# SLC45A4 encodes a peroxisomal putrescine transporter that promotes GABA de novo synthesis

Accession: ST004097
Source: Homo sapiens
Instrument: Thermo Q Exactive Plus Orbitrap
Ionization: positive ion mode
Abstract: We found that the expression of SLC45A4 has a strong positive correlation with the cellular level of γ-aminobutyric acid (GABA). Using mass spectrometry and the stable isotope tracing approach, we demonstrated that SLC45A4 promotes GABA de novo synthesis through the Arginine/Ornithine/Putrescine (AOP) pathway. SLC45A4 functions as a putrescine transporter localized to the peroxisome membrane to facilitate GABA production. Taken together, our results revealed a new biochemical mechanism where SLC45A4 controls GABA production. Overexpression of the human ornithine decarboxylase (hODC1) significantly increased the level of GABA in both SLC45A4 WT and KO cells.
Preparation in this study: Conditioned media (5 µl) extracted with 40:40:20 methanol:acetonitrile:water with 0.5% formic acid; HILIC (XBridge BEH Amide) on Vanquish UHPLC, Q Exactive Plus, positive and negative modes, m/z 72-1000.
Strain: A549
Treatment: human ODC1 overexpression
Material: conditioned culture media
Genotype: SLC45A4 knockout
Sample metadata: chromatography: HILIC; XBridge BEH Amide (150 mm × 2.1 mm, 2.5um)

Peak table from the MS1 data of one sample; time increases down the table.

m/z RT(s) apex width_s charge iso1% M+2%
361.234 376 1.3e5 9 - - -
399.178 376 1.1e5 2 - - -
306.160 376 8.9e4 4 - - -
650.871 376 7.1e4 4 - - -
356.913 376 1.3e5 7 - - -
504.888 376 1.1e5 5 - - -
263.985 376 8.7e4 6 - - -
377.178 376 8.7e4 2 - - -
487.189 376 6.2e4 4 - - -
239.089 377 2.3e5 10 - - -
177.134 377 2.1e5 3 - - -
218.108 377 1.9e5 14 - - -
147.998 377 1.4e5 16 - - -
245.136 377 8.7e4 8 - - -
202.944 377 5.6e4 9 - - -
544.906 377 1.7e5 5 - - -
229.068 377 1.0e5 7 - - -
180.087 377 7.8e4 18 - - -
493.013 377 7.0e4 3 - - -
231.120 377 6.5e4 5 - - -
174.082 377 2.2e5 8 - - -
522.924 377 1.9e5 10 - - -
462.904 377 1.7e5 8 - - -
139.123 377 1.6e5 67 - - -
422.885 377 1.6e5 5 - - -
438.916 377 1.4e5 6 - - -
546.885 377 1.2e5 6 - - -
313.235 377 1.1e5 8 - - -
241.973 377 1.0e5 12 - - -
228.121 377 9.8e4 4 - - -
243.120 377 7.9e4 8 - - -
242.962 377 7.9e4 3 - - -
360.924 377 7.7e4 5 - - -
493.897 377 5.4e4 1 - - -
172.058 378 2.0e5 5 - - -
302.974 378 1.5e5 15 - - -
212.936 378 1.4e5 7 - - -
484.886 378 1.0e5 6 - - -
197.090 378 1.0e5 5 - - -
215.978 378 6.4e4 13 - - -
315.178 378 6.3e4 5 - - -
223.008 378 6.0e4 13 - - -
465.267 378 5.3e4 4 - - -
227.187 378 5.2e4 7 - - -
244.910 378 4.8e4 5 - - -
144.927 378 1.6e5 25 - - -
237.967 378 1.1e5 16 - - -
486.865 378 9.0e4 7 - - -
570.846 378 5.8e4 5 - - -
654.828 378 5.1e4 5 - - -
295.956 378 4.5e4 3 - - -
295.934 378 7.3e4 8 - - -
248.170 378 6.5e4 8 - - -
274.170 378 4.8e4 7 - - -
241.116 379 1.5e5 6 - - -
206.027 379 1.1e5 20 - - -
617.886 379 5.6e4 6 - - -
380.874 379 5.5e4 5 - - -
355.281 379 5.1e4 3 - - -
323.003 379 4.7e4 6 - - -
400.903 379 2.1e5 8 - - -
524.904 379 1.6e5 8 - - -
252.928 379 1.4e5 8 - - -
340.882 379 1.2e5 8 - - -
94.066 379 6.1e4 31 - - -
205.058 379 5.2e4 3 - - -
382.906 379 4.3e4 3 - - -
402.882 380 1.1e5 10 - - -
526.883 380 1.0e5 8 - - -
199.094 380 5.6e4 8 - - -
608.886 380 4.8e4 4 - - -
619.882 380 2.2e5 14 1 33 -
274.936 380 1.4e5 9 - - -
358.918 380 1.2e5 8 - - -
548.865 380 8.5e4 8 - - -
632.847 380 7.5e4 5 - - -
630.867 380 7.3e4 7 - - -
377.214 380 5.6e4 6 - - -
204.220 380 5.0e4 13 - - -
124.097 380 4.5e4 40 - - -
205.143 380 4.2e4 36 - - -
155.964 380 1.7e5 20 - - -
464.883 380 9.2e4 8 - - -
119.086 380 4.7e4 20 - - -
127.123 381 7.0e4 45 - - -
215.223 381 4.9e4 24 - - -
145.097 381 3.8e4 2 - - -
105.028 381 1.5e5 2 - - -
151.197 381 9.7e4 42 - - -
158.097 381 4.9e4 72 - - -
279.939 381 4.7e4 10 - - -
112.112 382 1.4e5 45 - - -
129.139 382 2.2e5 36 - - -
253.924 383 5.4e4 11 - - -
319.136 383 9.1e4 11 - - -
319.895 383 5.4e4 12 - - -
363.162 383 4.7e4 7 - - -
239.947 383 7.8e4 15 - - -
323.929 383 6.5e4 12 - - -
345.911 383 5.0e4 10 - - -
286.943 384 5.3e4 15 - - -
290.853 384 4.5e4 12 - - -
213.931 384 4.0e4 9 - - -
275.110 385 1.6e5 15 - - -
224.881 386 7.9e4 18 - - -
98.072 386 6.1e4 564 - - -
181.170 387 1.2e5 29 - - -
150.179 387 9.2e4 41 - - -
263.997 387 4.9e4 26 - - -
158.118 389 4.8e4 72 - - -
155.081 390 5.4e4 42 - - -
195.114 392 5.0e4 11 - - -
176.029 394 5.8e4 10 - - -
203.976 394 4.8e4 21 - - -
419.275 395 1.7e5 14 1 23 -
114.055 395 4.5e4 15 - - -
177.143 395 4.1e4 13 - - -
134.118 395 4.1e4 31 - - -
203.934 396 8.7e4 62 - - -
111.017 396 4.6e4 25 - - -
226.165 397 3.8e4 69 - - -
401.207 398 8.6e4 19 - - -
161.165 398 4.8e4 47 - - -
95.078 398 4.6e4 8 - - -
291.972 398 3.9e4 23 - - -
335.181 398 3.8e4 17 - - -
100.051 398 5.6e4 35 - - -
144.102 398 1.0e5 37 - - -
163.907 398 4.2e4 21 - - -
135.048 399 5.8e4 6 - - -
247.885 399 5.0e4 27 - - -
101.071 400 1.6e5 36 - - -
225.196 401 4.1e4 13 - - -
121.071 402 6.0e4 8 - - -
181.015 402 5.3e4 37 - - -
158.013 403 5.9e4 41 - - -
141.983 403 6.4e4 42 - - -
119.086 404 4.5e4 8 - - -
231.084 404 1.9e5 43 - - -
213.153 405 4.1e4 18 - - -
157.974 405 1.3e5 40 - - -
146.092 405 9.8e4 17 - - -
606.369 405 4.6e4 26 - - -
139.988 406 1.6e5 41 - - -
265.177 406 1.4e5 42 - - -
160.181 406 7.2e4 42 - - -
88.040 406 3.8e4 13 - - -
139.061 407 2.2e5 34 - - -
150.106 407 3.9e4 7 - - -
204.994 407 5.3e4 42 - - -
183.062 407 4.1e4 35 - - -
119.086 408 4.1e4 5 - - -
225.072 409 9.7e4 38 - - -
153.103 409 5.1e4 264 - - -
176.997 410 1.5e5 39 - - -
159.970 410 5.6e4 40 - - -
115.076 410 4.1e4 25 - - -
129.077 411 2.1e5 62 - - -
167.049 411 1.1e5 39 - - -
202.001 411 6.2e4 42 - - -
267.180 411 4.3e4 14 - - -
202.994 411 1.7e5 39 - - -
198.074 411 4.0e4 4 - - -
227.139 411 3.9e4 11 - - -
166.052 412 7.4e4 39 - - -
76.076 412 4.4e4 110 - - -
176.092 412 5.5e4 16 - - -
296.170 412 4.8e4 67 - - -
119.086 412 4.1e4 3 - - -
141.102 413 4.5e4 67 - - -
168.077 413 4.3e4 18 - - -
268.176 413 4.0e4 30 - - -
636.417 413 3.9e4 20 - - -
362.225 413 2.0e5 124 - - -
156.088 413 1.7e5 44 - - -
393.298 413 9.3e4 39 - - -
116.046 413 5.1e4 56 - - -
225.196 413 4.0e4 23 - - -
322.186 414 4.0e4 26 - - -
182.139 414 5.0e4 174 - - -
256.024 414 4.5e4 14 - - -
199.039 414 8.9e4 33 - - -
240.028 414 6.0e4 36 - - -
207.159 414 4.3e4 27 - - -
592.390 414 4.0e4 42 - - -
614.940 415 2.2e5 7 1 25 -
535.883 415 2.1e5 7 1 21 -
573.911 415 1.8e5 7 1 31 -
576.910 415 1.4e5 6 - - -
619.882 415 1.3e5 7 - - -
595.934 415 1.1e5 6 - - -
512.895 415 1.0e5 6 - - -
256.014 415 9.3e4 14 - - -
115.062 415 8.5e4 44 - - -
586.964 415 8.4e4 6 - - -
567.942 415 7.4e4 7 - - -
495.868 415 7.2e4 6 - - -
550.915 415 6.7e4 7 - - -
206.078 415 6.4e4 38 - - -
218.034 415 6.3e4 32 - - -
